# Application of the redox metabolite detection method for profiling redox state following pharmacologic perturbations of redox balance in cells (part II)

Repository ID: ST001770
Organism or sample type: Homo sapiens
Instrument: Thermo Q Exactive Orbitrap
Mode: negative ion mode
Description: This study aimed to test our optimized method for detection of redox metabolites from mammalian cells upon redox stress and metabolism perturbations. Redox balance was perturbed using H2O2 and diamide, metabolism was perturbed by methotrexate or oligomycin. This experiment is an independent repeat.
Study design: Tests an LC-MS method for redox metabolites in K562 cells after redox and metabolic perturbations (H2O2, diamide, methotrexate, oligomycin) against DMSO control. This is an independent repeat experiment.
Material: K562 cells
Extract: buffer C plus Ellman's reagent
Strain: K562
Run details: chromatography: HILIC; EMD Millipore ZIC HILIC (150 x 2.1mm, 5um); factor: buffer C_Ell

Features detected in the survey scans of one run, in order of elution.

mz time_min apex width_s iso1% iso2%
374.013 8.10 2.8e5 38 - -
357.033 8.10 2.7e5 10 - -
455.081 8.10 1.8e5 10 22 -
201.052 8.10 1.3e5 13 - -
315.034 8.10 7.6e4 13 - -
319.030 8.10 7.0e4 9 - -
185.119 8.10 6.4e4 17 - -
351.075 8.13 4.2e5 9 12 -
377.060 8.13 2.7e5 11 13 -
168.018 8.13 1.2e5 11 - -
374.059 8.13 9.9e4 10 - -
223.029 8.13 8.2e4 4 - -
350.078 8.13 7.4e4 10 - -
623.727 8.13 6.4e4 24 43 -
369.122 8.13 6.2e4 6 - -
168.050 8.13 5.6e4 9 - -
211.002 8.17 4.3e5 11 - -
353.036 8.17 3.9e5 10 11 -
349.040 8.17 2.5e5 10 18 -
90.971 8.17 2.2e5 95 - -
524.987 8.17 1.9e5 7 15 -
163.032 8.17 1.6e5 13 - -
135.024 8.17 1.4e5 11 - -
297.883 8.17 1.0e5 8 - -
333.069 8.17 9.1e4 5 - -
413.072 8.17 9.0e4 9 - -
377.035 8.17 8.8e4 12 - -
528.983 8.17 8.1e4 9 - -
398.006 8.17 8.1e4 6 - -
261.150 8.17 8.0e4 6 - -
127.004 8.17 7.3e4 37 - -
220.147 8.17 6.4e4 6 - -
374.113 8.17 6.2e4 8 - -
244.999 8.17 5.8e4 9 - -
503.006 8.19 3.2e5 9 21 -
352.094 8.19 2.9e5 13 - -
405.008 8.19 1.1e5 14 - -
335.043 8.21 6.9e5 11 - -
306.052 8.21 5.3e5 10 - -
309.064 8.21 2.4e5 10 - -
203.054 8.21 2.1e5 13 - -
185.112 8.21 1.7e5 115 - -
337.059 8.21 1.2e5 9 - -
397.009 8.21 9.8e4 10 - -
157.012 8.21 8.7e4 17 - -
293.050 8.21 6.6e4 9 - -
435.055 8.21 6.5e4 9 - -
371.137 8.21 5.8e4 9 - -
481.023 8.22 2.7e5 13 28 -
585.025 8.22 9.1e4 9 - -
324.099 8.24 4.9e5 11 - -
563.043 8.24 4.3e5 7 14 -
197.976 8.24 2.9e5 9 - -
135.034 8.24 2.7e5 6 - -
463.013 8.24 2.1e5 14 - -
529.000 8.24 2.0e5 6 - -
363.038 8.24 1.8e5 19 - -
108.992 8.24 1.6e5 11 - -
399.096 8.24 1.2e5 16 - -
355.106 8.24 1.1e5 11 - -
299.062 8.24 8.2e4 9 - -
475.011 8.24 6.1e4 15 - -
278.057 8.28 9.4e5 9 14 43
91.022 8.28 8.5e5 80 - -
74.007 8.28 6.5e5 13 - -
313.024 8.28 6.0e5 9 8 -
75.009 8.28 5.8e5 35 - -
341.019 8.28 5.0e5 10 - -
198.986 8.28 3.6e5 19 - -
316.976 8.28 3.4e5 13 - -
334.047 8.28 2.6e5 12 - -
226.000 8.28 2.6e5 8 - -
369.014 8.28 2.3e5 14 - -
316.966 8.28 2.3e5 11 - -
126.968 8.28 2.2e5 13 - -
341.055 8.28 2.1e5 7 - -
163.062 8.28 1.9e5 15 - -
418.996 8.28 1.7e5 9 - -
117.997 8.28 1.7e5 11 - -
391.001 8.28 1.6e5 9 - -
323.008 8.28 1.5e5 5 - -
231.955 8.28 1.5e5 11 - -
368.056 8.28 1.3e5 10 - -
336.046 8.28 1.3e5 11 - -
295.013 8.28 1.3e5 6 - -
186.957 8.28 1.2e5 13 - -
345.105 8.28 1.2e5 9 - -
353.054 8.28 1.2e5 14 - -
93.035 8.28 1.2e5 109 - -
359.066 8.28 1.2e5 6 - -
351.004 8.28 1.1e5 9 - -
416.917 8.28 9.6e4 11 - -
396.096 8.28 9.6e4 6 - -
446.991 8.28 8.4e4 11 - -
316.927 8.28 8.2e4 6 - -
372.949 8.28 7.7e4 9 - -
375.017 8.28 7.4e4 21 - -
317.109 8.28 6.8e4 6 - -
308.068 8.28 6.7e4 9 - -
244.011 8.28 6.6e4 4 - -
